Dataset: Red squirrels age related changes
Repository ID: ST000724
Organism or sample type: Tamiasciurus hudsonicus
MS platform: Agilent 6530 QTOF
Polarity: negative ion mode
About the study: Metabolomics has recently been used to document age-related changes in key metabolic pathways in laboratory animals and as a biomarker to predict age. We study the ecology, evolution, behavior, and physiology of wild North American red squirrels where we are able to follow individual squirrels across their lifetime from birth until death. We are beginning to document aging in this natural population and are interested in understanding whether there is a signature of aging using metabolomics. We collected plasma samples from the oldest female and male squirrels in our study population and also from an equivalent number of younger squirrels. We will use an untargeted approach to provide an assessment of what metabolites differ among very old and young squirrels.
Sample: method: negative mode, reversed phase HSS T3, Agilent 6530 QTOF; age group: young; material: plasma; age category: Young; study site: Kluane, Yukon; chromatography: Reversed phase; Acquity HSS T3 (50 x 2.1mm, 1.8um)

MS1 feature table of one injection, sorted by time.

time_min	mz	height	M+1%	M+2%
1.82	87.009	2.0e3	-	-
1.83	302.893	1.9e3	-	-
1.84	413.130	1.2e4	21	-
1.84	432.113	4.2e3	24	-
1.84	594.115	3.7e3	-	-
1.84	143.049	3.1e3	-	-
1.84	304.891	2.1e3	-	-
1.85	595.110	5.0e3	-	-
1.86	131.034	4.6e3	-	-
1.87	593.112	1.3e4	-	-
1.87	655.103	6.5e3	29	16
1.87	282.083	6.2e3	-	-
1.87	586.141	5.7e3	26	38
1.87	840.227	2.1e3	-	-
1.87	803.235	1.2e4	43	10
1.87	847.198	1.1e4	40	12
1.87	571.130	1.0e4	40	49
1.87	550.164	8.2e3	35	6
1.87	818.245	6.5e3	46	11
1.87	292.139	4.5e3	-	-
1.87	205.035	4.5e3	12	-
1.87	841.194	2.4e3	38	-
1.87	560.216	2.1e3	34	-
1.88	357.101	7.0e3	18	-
1.89	129.019	9.5e3	-	-
1.89	182.045	4.0e3	-	-
1.89	625.122	3.5e3	34	-
1.89	427.915	3.3e3	-	-
1.89	429.912	2.6e3	22	45
1.91	197.054	4.9e3	-	-
1.92	367.023	5.3e3	-	-
1.95	255.821	5.8e3	-	-
1.95	257.819	5.3e3	-	-
1.95	195.810	5.0e3	-	-
1.95	199.804	2.8e3	-	-
1.95	213.889	2.5e3	-	-
1.95	208.973	2.3e3	-	-
1.95	259.816	2.3e3	-	-
1.96	197.807	6.1e3	-	-
1.96	205.838	1.9e3	-	-
1.99	207.051	3.8e3	13	-
2.02	328.046	4.9e3	-	-
2.03	164.945	3.9e3	-	-
2.03	157.012	3.8e3	-	-
2.03	160.061	2.2e3	-	-
2.08	146.982	2.2e3	-	-
2.08	112.986	1.2e4	-	-
2.08	277.085	2.4e3	-	-
2.08	283.071	2.3e3	-	-
2.12	274.002	5.9e3	22	-
2.13	131.034	6.1e3	-	-
2.13	203.054	4.3e3	-	-
2.13	251.078	3.4e3	18	-
2.13	197.024	2.0e3	-	-
2.14	213.038	1.9e3	-	-
2.15	87.008	2.7e3	-	-
2.15	127.039	1.9e3	-	-
2.16	283.080	1.9e3	-	-
2.17	305.057	2.4e3	-	-
2.18	129.019	2.8e3	-	-
2.18	305.053	2.2e3	-	-
2.18	177.024	2.0e3	-	-
2.19	147.065	4.6e3	-	-
2.19	113.020	3.5e3	-	-
2.21	191.023	3.7e3	-	-
2.22	210.039	2.3e3	-	-
2.23	275.064	4.6e3	-	-
2.24	190.050	6.6e3	-	-
2.24	295.101	2.5e3	-	-
2.24	133.050	2.4e3	-	-
2.26	197.021	2.2e3	-	-
2.27	191.019	3.2e3	-	-
2.28	253.068	2.6e3	-	-
2.28	71.051	2.0e3	-	-
2.29	293.087	2.9e3	-	-
2.29	185.042	2.1e3	-	-
2.29	227.053	1.9e3	-	-
2.30	235.031	2.4e3	-	-
2.33	183.027	7.6e3	11	-
2.33	172.998	3.8e3	-	-
2.33	234.984	2.6e3	-	-
2.36	283.068	3.6e3	13	-
2.36	222.044	2.6e3	-	-
2.39	313.056	2.4e3	23	-
2.43	174.955	3.1e3	-	-
2.43	277.086	2.4e3	-	-
2.43	129.019	2.4e3	-	-
2.43	140.986	2.1e3	-	-
2.47	197.023	2.6e3	-	-
2.48	144.066	9.0e3	-	-
2.48	171.065	4.7e3	12	-
2.48	293.055	3.3e3	-	-
2.48	275.054	1.9e3	-	-
2.48	365.019	8.9e3	16	-
2.48	87.045	8.3e3	-	-
2.48	309.108	2.9e3	-	-
2.48	300.046	2.3e3	-	-
2.48	237.064	2.0e3	-	-
2.49	344.134	3.2e3	-	-
2.49	284.017	2.2e3	-	-
2.50	351.132	8.8e3	20	-
2.50	222.030	6.0e3	17	36
2.50	260.059	2.9e3	-	-
2.51	419.119	2.3e3	-	-
2.52	524.090	2.2e3	32	-
2.53	308.935	2.5e3	-	-
2.54	416.932	3.3e3	-	-
2.56	612.938	4.9e3	25	32
2.57	376.047	1.2e4	22	11
2.57	422.943	4.0e3	18	12
2.58	968.009	2.5e3	37	33
2.59	402.957	1.4e4	-	-
2.60	246.945	6.5e3	-	-
2.61	424.035	2.3e3	24	-
2.62	248.945	2.4e3	-	-
2.63	256.973	9.9e3	12	-
2.63	145.055	2.1e3	-	-
2.65	136.991	2.9e3	-	-
2.65	278.955	2.5e3	-	-
2.66	343.065	2.3e3	20	-
2.67	199.804	9.1e3	-	-
2.67	201.801	2.1e3	-	-
2.68	216.981	8.2e3	13	-
2.73	255.822	5.5e3	10	103
2.73	259.817	2.0e3	-	-
2.79	294.065	2.0e3	-	-
2.82	225.070	2.3e3	-	-
2.83	287.088	9.8e3	15	-
2.83	171.066	2.9e3	-	-
2.83	277.060	5.7e3	13	35
2.83	241.082	3.3e3	17	-
2.88	131.035	1.1e4	6	-
2.88	87.046	4.6e3	-	-
2.89	136.991	8.7e3	6	8
2.89	309.109	2.3e3	-	-
2.90	246.993	1.3e4	12	-
2.93	162.839	9.1e3	5	-
2.93	225.063	2.5e3	-	-
2.93	160.842	9.6e3	-	-
2.93	216.982	8.4e3	10	14
2.93	483.076	6.1e3	22	7
2.94	313.058	3.5e3	20	-
2.95	215.033	2.8e3	-	-
2.97	326.124	2.1e3	-	-
2.97	197.027	1.9e3	-	-
2.98	233.013	4.6e3	10	-
2.98	145.051	3.9e3	-	-
2.98	175.015	2.9e3	-	-
2.98	73.030	2.5e3	-	-
2.99	185.043	6.6e3	-	-
3.00	207.051	4.2e3	-	-
3.01	229.069	2.3e3	-	-
3.02	174.956	3.8e3	-	-
3.03	225.065	2.6e3	-	-
3.03	191.017	2.1e3	-	-
3.04	156.067	3.3e3	-	-
3.07	212.056	3.0e3	-	-
3.07	130.087	2.4e3	-	-
3.11	313.042	3.5e3	-	-
3.11	635.092	2.4e3	32	18
3.12	241.920	3.2e3	-	-
3.12	243.918	2.0e3	-	-
3.13	240.978	1.1e4	-	-
3.13	199.804	7.8e3	-	-
3.13	232.949	2.2e3	-	-
3.13	230.951	4.7e3	-	-
3.14	257.819	7.1e3	-	-
3.14	259.816	2.9e3	-	-
3.15	255.822	7.4e3	-	-
3.17	164.836	3.0e3	-	-
3.17	205.839	2.2e3	-	-
3.23	217.017	6.1e3	-	-
3.24	149.025	2.6e3	-	-
3.34	313.087	3.1e3	-	-
3.37	382.100	3.2e3	-	-
3.38	254.080	1.2e4	11	35
3.38	437.214	7.8e3	17	-
3.38	286.091	7.0e3	15	-
3.38	276.062	4.7e3	-	-
3.38	343.976	3.2e3	-	-
3.39	246.993	6.3e3	-	-
3.43	313.057	3.1e3	-	-
3.43	140.986	2.4e3	-	-
3.44	176.038	7.1e3	-	-
3.45	212.002	8.0e3	-	-
3.45	212.053	4.6e3	-	-
3.46	216.981	3.1e3	-	-
3.50	194.045	2.0e3	-	-
3.52	185.043	5.8e3	9	-
3.52	233.018	2.3e3	-	-
3.53	175.013	3.6e3	-	-
3.53	197.024	2.1e3	-	-
3.60	483.077	6.0e3	21	9
3.60	343.068	4.8e3	-	-
3.60	197.047	4.5e3	-	-
3.60	345.121	3.4e3	-	-
3.60	309.142	2.8e3	-	-
3.60	71.051	2.4e3	-	-
3.60	339.066	2.4e3	-	-
3.60	199.022	2.0e3	-	-
3.61	326.127	8.1e3	19	-
3.61	217.024	4.8e3	12	-
3.61	289.096	3.3e3	-	-
3.62	321.141	2.1e3	-	-
3.63	237.044	4.3e3	-	-
3.63	489.110	2.4e3	-	-
3.63	487.114	2.9e3	-	-
3.63	231.087	2.4e3	-	-
3.64	355.068	1.0e4	17	-
3.64	299.073	5.6e3	32	-
3.64	274.042	5.3e3	-	-
3.64	273.072	3.9e3	-	-
3.65	649.210	5.4e3	44	61
3.65	665.183	3.6e3	-	-
3.65	301.063	2.4e3	-	-
3.66	411.165	1.2e4	25	-
3.66	212.002	7.1e3	-	-
3.66	275.111	4.1e3	-	-
3.66	249.088	3.9e3	18	-
3.66	233.102	3.9e3	-	-
3.66	303.070	2.6e3	-	-
3.67	191.019	8.1e3	9	-
3.67	839.310	6.8e3	51	84
3.67	273.069	4.3e3	-	-
3.67	497.135	3.3e3	29	-
3.67	491.122	2.8e3	-	-
3.67	385.140	2.2e3	31	-
3.67	523.143	2.2e3	35	46
3.67	843.303	2.0e3	45	28
3.68	655.226	7.0e3	40	59
3.68	189.076	6.6e3	-	-
3.68	243.049	4.1e3	-	-
3.68	868.264	4.1e3	52	74
3.68	116.051	3.9e3	-	-
3.68	433.148	3.4e3	-	-
3.68	667.179	2.5e3	54	-
3.68	265.067	2.1e3	-	-
3.68	230.012	2.1e3	-	-
3.68	395.112	3.4e3	-	-
3.68	187.061	3.1e3	-	-
3.68	383.143	2.7e3	-	-
3.68	427.099	2.4e3	38	-
3.68	371.122	2.3e3	-	-
3.69	324.007	2.3e3	-	-
3.70	285.057	3.7e3	18	18
3.71	323.016	3.5e3	-	-
3.71	225.061	2.1e3	-	-
3.72	253.062	8.6e3	15	-
3.72	247.028	2.5e3	-	-
3.73	215.034	4.3e3	-	-
3.73	217.028	3.5e3	-	-
3.73	333.043	1.9e3	-	-
3.73	382.104	2.5e3	-	-
3.74	382.100	2.5e3	-	-
3.74	339.062	2.4e3	-	-
3.74	401.112	2.0e3	22	55
3.76	207.050	2.9e3	-	-
3.78	375.180	4.7e3	19	32
3.81	373.093	3.6e3	-	-
3.82	365.135	2.9e3	23	-
3.83	295.046	7.2e3	19	-
3.83	239.011	2.1e3	-	-
3.87	160.841	8.0e3	-	-
3.87	162.838	7.0e3	-	-
3.87	164.835	2.4e3	-	-
3.88	374.958	2.1e3	-	-
3.89	345.019	2.2e3	-	-
3.91	383.120	3.5e3	17	-
3.92	249.038	3.2e3	11	-
3.93	305.915	3.0e3	-	-
3.93	197.048	1.9e3	-	-
3.95	218.104	8.9e3	12	-
3.95	478.104	7.7e3	20	-
3.95	264.109	2.4e3	-	-
3.95	254.081	2.0e3	-	-
3.97	131.071	2.8e3	-	-
3.98	489.074	8.5e3	-	-
3.98	198.989	5.7e3	-	-
3.98	511.054	4.7e3	24	11
3.99	343.021	5.5e3	-	-
3.99	247.028	4.7e3	-	-
4.00	375.035	3.4e3	-	-
4.03	156.066	1.1e4	-	-
4.05	308.048	4.9e3	23	-
4.05	447.901	4.1e3	-	-
4.06	409.927	7.9e3	-	-
4.06	355.067	6.7e3	17	-
4.07	641.136	3.6e3	32	-
4.07	369.015	3.4e3	-	-
4.08	323.034	2.2e3	-	-
4.08	615.096	3.6e3	-	-
4.08	625.050	2.5e3	32	-
4.08	109.030	2.2e3	-	-
4.09	901.163	9.5e3	41	17
4.09	383.030	5.0e3	-	-
4.09	609.080	4.2e3	34	11
4.09	624.043	2.3e3	-	-
4.10	321.039	5.1e3	15	-
4.10	175.024	4.0e3	10	-
4.10	113.021	3.6e3	-	-
4.11	179.042	7.8e3	11	-
4.11	411.924	5.2e3	-	-
4.11	445.903	4.1e3	-	-
4.12	567.043	7.3e3	26	16
4.12	261.995	2.3e3	28	-
4.13	199.804	2.2e3	-	-
4.13	375.032	3.0e3	-	-
4.14	195.810	3.4e3	-	-
4.16	197.807	4.8e3	-	-
4.16	259.816	2.2e3	-	-
4.18	137.024	2.2e3	18	-
4.18	555.135	1.9e3	28	-
4.20	186.055	2.8e3	-	-
4.20	245.128	2.5e3	-	-
4.23	326.980	3.7e3	-	-
4.23	143.071	2.2e3	-	-
4.24	174.955	4.7e3	-	-
4.27	178.977	1.9e3	-	-
4.28	247.028	1.2e4	11	9
4.28	131.071	2.7e3	-	-
4.31	219.123	4.8e3	-	-
4.33	222.077	9.4e3	15	-
4.34	539.140	2.8e3	35	-
4.35	337.054	7.3e3	17	-
4.35	255.822	5.8e3	12	102
4.35	197.807	3.4e3	-	-
4.35	305.041	2.5e3	-	-
4.36	195.811	3.0e3	-	-
4.37	158.082	7.4e3	13	-
4.37	551.048	2.0e3	32	-
4.39	316.951	2.2e3	-	-
4.40	179.041	6.5e3	-	-
4.42	187.058	4.0e3	-	-
4.43	295.047	4.9e3	18	-
4.44	411.039	4.4e3	18	-
4.45	187.014	6.1e3	-	-
4.45	289.897	4.3e3	-	-
4.45	291.894	3.4e3	-	-
4.45	265.033	1.9e3	-	-
4.46	281.101	9.6e3	-	-
4.49	189.010	2.4e3	-	-
4.50	145.043	2.3e3	-	-
4.56	153.019	9.6e3	9	-
4.58	245.001	7.1e3	-	-
4.59	310.984	2.9e3	-	-
4.68	300.019	5.7e3	21	-
4.69	672.172	2.3e3	32	-
4.71	259.128	7.0e3	14	11
4.72	131.071	1.0e4	9	-
4.72	137.024	2.1e3	-	-
4.74	203.002	2.5e3	-	-
4.76	140.986	2.6e3	-	-
4.78	219.123	1.1e4	12	-
4.78	138.056	2.7e3	-	-
4.80	249.088	5.4e3	14	-
4.83	197.043	9.9e3	9	-
4.83	255.822	6.7e3	-	-
4.83	257.819	5.5e3	11	42
4.84	163.040	3.0e3	-	-
4.85	444.037	4.8e3	-	-
4.85	289.897	3.6e3	-	-
4.87	245.008	1.1e4	-	-
4.87	531.135	3.8e3	30	-
4.87	281.100	3.7e3	16	-
4.87	291.894	3.4e3	-	-
4.87	147.065	1.9e3	-	-
4.88	199.804	7.6e3	-	-
4.89	195.810	1.3e4	-	-
4.89	341.892	3.8e3	-	-
4.89	576.099	2.2e3	32	-
4.89	525.120	2.4e3	-	-
4.90	342.887	8.6e3	-	-
4.90	339.896	3.4e3	-	-
4.90	275.014	2.5e3	-	-
4.91	274.013	3.7e3	-	-
4.91	305.920	2.1e3	-	-
4.91	474.048	2.0e3	29	-
4.92	580.131	8.5e3	28	8
4.92	303.924	4.0e3	-	-
4.92	447.076	2.4e3	27	-
4.93	236.009	1.1e4	11	37
4.93	557.260	7.2e3	31	10
4.93	574.114	4.5e3	30	-
4.93	261.042	3.1e3	-	-
4.93	441.062	2.4e3	24	-
4.93	481.975	2.3e3	-	-
4.93	215.089	1.9e3	-	-
4.94	189.076	4.6e3	-	-
4.94	437.051	2.6e3	-	-
4.94	398.182	2.0e3	25	-
4.95	308.008	2.4e3	20	-
4.99	529.109	3.4e3	36	-
4.99	187.015	2.7e3	-	-
5.00	160.841	8.8e3	-	-
5.00	162.838	8.1e3	-	-
5.00	175.058	2.0e3	-	-
5.01	164.836	3.1e3	-	-
5.02	369.084	2.9e3	20	-
5.04	343.104	2.8e3	20	-
5.07	121.029	3.5e3	11	-
